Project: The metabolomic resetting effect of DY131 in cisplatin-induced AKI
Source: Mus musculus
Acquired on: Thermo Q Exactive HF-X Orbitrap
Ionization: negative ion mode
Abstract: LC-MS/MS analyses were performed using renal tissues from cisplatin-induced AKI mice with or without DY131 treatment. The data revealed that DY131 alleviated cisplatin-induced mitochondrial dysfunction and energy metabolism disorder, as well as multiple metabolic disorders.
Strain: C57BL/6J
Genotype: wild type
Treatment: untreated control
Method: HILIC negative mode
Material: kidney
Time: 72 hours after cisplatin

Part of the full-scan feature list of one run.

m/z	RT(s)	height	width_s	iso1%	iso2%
241.058	17	2.6e5	3	-	-
213.975	23	5.4e5	4	-	-
188.985	24	1.4e7	4	6	-
226.874	24	3.8e6	4	-	-
228.871	24	3.8e6	4	-	-
377.069	24	2.1e6	4	-	-
230.868	24	1.2e6	4	-	-
205.977	24	6.7e5	4	-	-
207.993	24	5.2e5	4	-	-
172.990	25	7.3e7	4	6	4
199.996	25	3.0e7	4	16	-
333.006	25	5.0e6	4	19	-
265.148	25	4.8e6	4	-	-
293.178	25	4.5e6	4	-	-
93.033	25	3.5e6	4	-	-
215.001	25	2.4e6	4	-	-
200.994	25	2.4e6	4	-	-
363.018	25	6.6e5	4	-	-
465.302	26	6.8e7	4	31	-
187.041	26	3.9e7	4	-	-
321.043	26	3.8e7	4	16	-
186.044	26	1.0e7	4	-	-
463.289	26	2.5e6	4	-	-
477.304	26	1.8e6	4	-	-
153.018	26	1.1e6	4	-	-
309.173	26	7.2e5	6	-	-
353.033	26	4.0e5	4	-	-
245.048	26	3.8e5	4	-	-
339.199	27	1.8e7	4	19	-
188.001	27	4.9e6	4	-	-
126.904	27	2.2e6	4	-	-
233.012	27	2.2e6	5	-	-
202.017	27	1.8e6	4	-	-
349.001	27	1.4e6	7	-	-
247.028	27	7.4e5	4	-	-
212.001	28	1.0e8	5	8	5
311.168	28	2.7e7	4	17	-
325.183	28	2.6e7	4	19	4
303.052	28	4.6e6	4	-	-
135.970	28	2.2e6	12	-	-
302.056	28	1.1e6	3	-	-
204.980	28	5.8e5	4	-	-
79.956	28	5.1e5	7	-	-
297.152	29	9.0e6	4	-	-
218.996	29	1.0e6	5	-	-
249.007	29	8.1e5	4	-	-
330.063	29	5.5e5	4	-	-
251.095	30	3.6e6	3	-	-
217.016	30	1.9e6	4	-	-
165.040	30	1.5e6	4	-	-
239.059	30	1.2e6	3	-	-
223.028	30	1.1e6	5	-	-
203.001	30	6.8e5	4	-	-
337.038	30	5.0e5	5	-	-
149.008	30	2.9e5	4	-	-
116.906	31	7.6e7	4	1	92
120.900	31	2.5e7	4	-	-
160.896	31	3.9e6	3	-	-
162.893	31	3.7e6	3	-	-
324.798	31	2.6e6	3	-	-
244.027	31	1.5e6	4	-	-
796.630	31	7.7e5	4	-	-
703.553	31	2.9e5	4	-	-
725.534	31	2.7e5	4	-	-
122.897	32	2.8e6	4	-	-
279.995	32	1.6e6	5	-	-
164.890	32	1.2e6	3	-	-
699.518	32	8.6e5	4	39	-
92.927	32	6.4e5	4	-	-
192.980	32	6.3e5	7	-	-
675.521	32	4.3e5	4	-	-
723.520	32	4.2e5	4	47	-
651.519	32	3.4e5	4	-	-
109.051	32	3.0e5	7	-	-
701.534	32	2.6e5	4	-	-
181.991	33	2.7e6	4	-	-
291.200	33	3.8e5	4	-	-
277.184	34	4.6e5	4	-	-
134.046	34	4.3e5	16	-	-
99.019	34	3.7e5	5	-	-
82.953	34	2.5e5	5	-	-
309.221	35	1.1e6	3	29	-
203.996	35	9.7e5	5	-	-
285.221	35	6.8e5	3	-	-
153.981	35	1.0e7	3	-	-
119.975	35	5.5e6	7	-	-
227.996	35	1.3e6	5	-	-
220.917	35	1.1e6	4	-	-
80.964	35	7.6e5	5	-	-
110.974	36	1.5e7	4	-	-
171.011	36	1.1e6	3	-	-
144.044	36	8.8e5	4	-	-
148.972	36	7.0e5	7	-	-
747.517	37	3.6e7	3	46	-
773.531	37	8.8e6	4	40	-
817.498	37	6.8e6	4	50	-
745.500	37	6.4e6	3	51	-
819.516	37	6.1e6	4	-	-
776.495	37	5.9e6	3	-	-
769.500	37	4.0e6	3	47	-
793.500	37	3.9e6	3	50	-
771.515	37	3.5e6	3	55	-
224.930	37	1.9e6	5	-	-
222.933	37	1.8e6	3	-	-
249.007	37	1.7e6	4	-	-
821.528	37	1.6e6	4	-	-
241.217	37	1.6e6	4	-	-
200.885	37	8.3e5	4	-	-
198.888	37	6.6e5	5	-	-
226.927	37	6.4e5	4	-	-
105.018	37	2.8e5	5	-	-
255.232	38	1.4e8	4	18	-
279.232	38	8.9e7	4	21	-
281.248	38	8.6e7	4	19	-
303.232	38	6.6e7	4	22	-
327.232	38	5.5e7	4	23	-
283.264	38	4.3e7	4	22	-
253.216	38	1.8e7	4	-	-
329.248	38	8.6e6	4	-	-
305.248	38	7.8e6	4	18	-
301.217	38	5.7e6	4	-	-
227.201	38	5.6e6	4	-	-
307.263	38	3.5e6	4	-	-
309.280	38	3.3e6	4	-	-
331.263	38	3.3e6	4	-	-
358.241	38	9.1e5	5	-	-
199.169	38	8.9e5	4	-	-
121.028	38	5.8e5	22	-	-
355.264	38	5.5e5	3	-	-
171.138	38	3.2e5	5	-	-
254.981	39	1.1e7	5	-	-
850.595	39	3.3e6	4	44	9
892.605	39	8.0e5	4	-	-
790.538	39	7.1e5	4	-	-
175.023	39	2.9e5	5	-	-
864.573	40	5.1e6	4	-	-
840.575	40	1.9e6	5	-	-
204.981	40	1.1e6	5	-	-
788.521	40	8.2e5	5	-	-
335.079	40	5.9e5	7	-	-
765.526	40	4.8e5	8	-	-
844.603	41	2.7e5	9	-	-
220.975	42	7.3e5	3	-	-
114.935	43	7.4e5	11	-	-
483.115	43	4.0e5	7	25	-
141.964	43	3.0e5	4	-	-
328.236	44	4.5e6	5	-	-
263.023	44	7.8e5	5	-	-
277.216	45	2.5e6	5	18	-
269.248	45	7.8e5	4	-	-
817.500	45	7.4e5	4	-	-
819.517	45	5.2e5	4	56	-
267.232	45	4.5e5	5	-	-
255.232	46	7.2e7	4	18	1
253.217	46	9.7e6	4	17	-
237.185	46	2.5e5	5	-	-
373.259	46	2.4e5	5	-	-
135.944	47	3.0e6	14	-	-
95.951	47	2.3e6	14	-	-
112.954	47	2.0e6	13	-	-
241.216	47	1.1e6	4	-	-
251.201	47	6.8e5	5	-	-
351.220	47	3.7e5	5	-	-
771.515	47	2.8e5	4	-	-
102.018	47	2.8e5	5	-	-
769.501	47	2.5e5	3	-	-
227.201	48	5.5e6	4	13	-
778.511	48	8.2e5	4	-	-
225.185	48	8.0e5	4	-	-
223.169	48	4.0e5	5	-	-
233.939	48	2.4e5	4	-	-
199.169	49	1.7e6	4	-	-
776.496	49	1.6e6	4	54	-
197.154	49	3.9e5	4	-	-
177.039	50	1.7e6	4	-	-
148.039	51	9.1e5	13	-	-
171.138	51	6.4e5	5	-	-
175.017	51	3.0e5	6	-	-
222.991	51	2.4e5	5	19	-
83.024	53	2.5e5	48	-	-
157.122	53	1.8e6	5	-	-
146.023	53	2.8e5	14	-	-
114.018	54	3.6e5	5	-	-
205.034	55	1.9e6	5	8	-
101.023	55	3.8e5	12	-	-
106.040	56	1.1e6	11	5	-
158.201	57	4.5e5	6	-	-
143.107	58	1.4e6	6	-	-
140.985	59	1.2e6	39	-	-
816.577	59	8.2e5	18	49	-
358.241	59	5.6e5	4	-	-
116.927	59	3.6e5	24	-	-
80.916	60	1.9e7	5	-	-
78.918	60	1.5e7	5	-	-
129.055	60	1.5e6	5	-	-
793.500	60	7.3e5	4	58	-
483.115	60	4.9e5	7	17	-
173.008	60	4.1e5	10	-	-
783.517	60	4.0e5	5	38	-
241.072	61	6.4e6	4	12	-
